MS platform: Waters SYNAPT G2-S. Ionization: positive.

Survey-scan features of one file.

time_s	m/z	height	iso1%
350	353.0389	2.3e3	-
350	166.0861	1.6e3	-
350	505.2057	1.4e3	-
350	368.4244	1.2e3	-
350	670.3299	1.0e3	-
350	142.0328	9.5e2	-
350	703.3054	8.2e2	-
350	255.1703	8.1e2	-
350	276.1587	7.3e2	-
350	349.1821	6.8e2	-
355	124.0243	1.7e3	-
355	149.0237	8.6e2	-
355	153.1379	6.0e2	-
355	237.2313	6.0e2	-
359	266.1387	3.4e3	-
359	176.1282	3.0e3	-
359	229.1547	2.2e3	-
359	321.1308	1.8e3	-
359	598.3335	1.7e3	-
359	377.9642	1.7e3	-
359	779.1473	1.5e3	-
359	112.8958	1.3e3	-
359	574.3322	1.3e3	-
359	384.1670	1.2e3	-
359	273.1670	8.9e2	-
359	114.8933	7.4e2	-
363	302.1956	8.0e3	20
363	164.0567	6.8e3	-
363	246.1237	5.7e3	-
363	478.2601	4.7e3	-
363	165.1023	4.4e3	-
363	118.0864	3.5e3	-
363	309.2174	2.8e3	23
363	227.1853	2.5e3	-
363	217.1044	2.4e3	-
363	570.2467	2.1e3	-
363	116.0705	1.9e3	-
363	382.1784	1.7e3	-
363	365.1562	1.6e3	-
363	277.1051	1.3e3	-
363	461.2534	1.1e3	-
363	251.1374	1.1e3	-
363	371.2582	1.0e3	-
363	256.9640	9.9e2	-
363	140.0022	7.8e2	-
363	483.2171	5.2e2	-
367	608.2363	8.4e3	35
367	664.2674	7.2e3	30
367	231.0862	6.9e3	13
367	385.2729	6.4e3	29
367	592.2625	5.4e3	-
367	648.2938	5.0e3	-
367	129.0547	4.9e3	-
367	412.2841	2.4e3	-
367	127.1234	2.4e3	-
367	626.3114	2.2e3	44
367	147.0653	2.1e3	-
367	185.0446	1.9e3	-
367	409.1822	1.6e3	-
367	261.1288	1.5e3	-
367	359.2575	9.5e2	-
367	360.1753	7.9e2	-
367	705.1301	7.8e2	-
367	190.1440	7.7e2	-
367	629.3109	7.5e2	-
371	552.2705	7.5e3	37
371	568.2625	6.7e3	-
371	564.2670	6.4e3	-
371	106.0500	5.4e3	-
371	441.2384	4.0e3	-
371	244.1542	3.8e3	-
371	645.1630	3.8e3	-
371	311.2379	2.4e3	-
371	586.2479	1.7e3	-
371	290.2042	1.4e3	-
371	307.2023	1.1e3	-
376	661.2681	9.0e3	-
376	619.1604	7.6e3	43
376	681.2382	5.7e3	-
376	697.2119	4.1e3	-
376	287.2366	4.0e3	-
376	153.0406	4.0e3	-
376	317.0634	3.1e3	-
376	677.2441	3.0e3	-
376	363.2881	2.9e3	-
376	421.2702	2.8e3	-
376	665.2620	2.6e3	-
376	137.3383	2.2e3	-
376	663.2700	1.1e3	-
380	269.0877	8.8e3	-
380	339.2884	8.6e3	28
380	120.0193	8.3e3	-
380	581.3057	7.2e3	-
380	563.2939	5.5e3	-
380	635.1341	5.3e3	25
380	224.0384	4.4e3	-
380	498.2818	4.2e3	-
380	575.1216	3.3e3	-
380	637.2724	2.5e3	-
380	327.1409	2.5e3	-
380	581.1312	2.4e3	-
380	322.0545	2.2e3	-
380	219.0361	2.2e3	-
380	135.0668	1.7e3	-
380	537.1647	1.5e3	-
380	307.7152	1.4e3	-
380	504.2703	9.6e2	-
380	375.2209	8.7e2	-
380	706.1294	6.0e2	-
384	537.2802	8.4e3	-
384	235.0138	6.6e3	-
384	313.0509	4.6e3	-
384	635.0599	4.3e3	-
384	619.0859	3.4e3	32
384	651.0338	2.6e3	-
384	597.1050	2.3e3	-
384	328.1748	2.2e3	-
384	637.0597	9.0e2	-
388	290.1964	4.5e3	-
388	611.2555	4.2e3	-
388	595.2811	3.6e3	-
388	367.0569	1.4e3	-
388	181.0096	7.0e2	-
392	288.1799	8.2e3	-
392	308.2175	3.4e3	-
392	467.1868	3.2e3	-
392	663.4515	2.2e3	-
392	511.2124	2.0e3	-
392	722.5040	7.4e2	-
397	379.1353	8.7e3	-
397	204.0331	7.4e3	-
397	423.1612	7.0e3	-
397	264.0540	6.1e3	-
397	210.0501	5.6e3	-
397	226.0242	4.5e3	-
397	678.1720	3.7e3	-
397	643.1574	3.4e3	-
397	319.1356	2.7e3	-
397	642.1511	2.3e3	-
397	639.1912	2.3e3	51
397	398.1732	2.1e3	-
397	359.2392	2.0e3	-
397	126.0225	1.3e3	-
397	365.1279	1.1e3	-
397	525.3719	9.4e2	-
397	272.1963	8.5e2	-
400	694.1464	7.8e3	-
400	319.2411	6.3e3	-
400	595.3463	5.8e3	-
400	335.1093	5.5e3	-
400	644.1598	5.3e3	-
400	282.0483	4.9e3	-
400	185.0980	4.9e3	-
400	645.3312	4.3e3	-
400	710.1204	4.3e3	-
400	542.2507	3.9e3	-
400	266.0742	3.2e3	-
400	646.1636	2.8e3	-
400	456.3294	1.6e3	-
400	280.1185	1.4e3	-
400	310.2039	1.0e3	-
400	594.3278	6.4e2	-
405	142.0652	9.0e3	-
405	404.1605	7.2e3	25
405	130.0652	4.6e3	-
405	243.0441	4.4e3	-
405	160.0758	4.2e3	-
405	117.0568	3.9e3	-
405	249.0610	3.7e3	-
405	115.0544	3.6e3	-
405	577.2782	2.8e3	33
405	333.0666	2.0e3	-
405	321.1335	1.5e3	-
405	145.0761	1.0e3	-
409	475.1693	8.5e3	-
409	761.2984	8.5e3	39
409	281.0086	5.4e3	-
409	265.0346	5.0e3	-
409	112.1124	3.0e3	-
409	102.0549	1.9e3	-
409	222.1702	1.5e3	-
409	130.1231	6.8e2	-
414	179.0675	2.3e3	-
414	221.0357	2.3e3	-
414	585.2666	1.2e3	-
414	285.1812	8.1e2	-
417	167.0816	8.9e3	18
417	188.0544	8.2e3	-
417	332.2062	6.7e3	-
417	204.0289	5.8e3	-
417	214.0925	5.2e3	-
417	134.1176	4.7e3	-
417	208.0135	4.5e3	-
417	112.8956	4.5e3	-
417	285.1654	3.5e3	-
417	638.1936	2.2e3	-
417	436.1297	2.1e3	-
417	114.8929	2.0e3	-
417	252.0515	1.5e3	-
417	266.1613	1.4e3	-
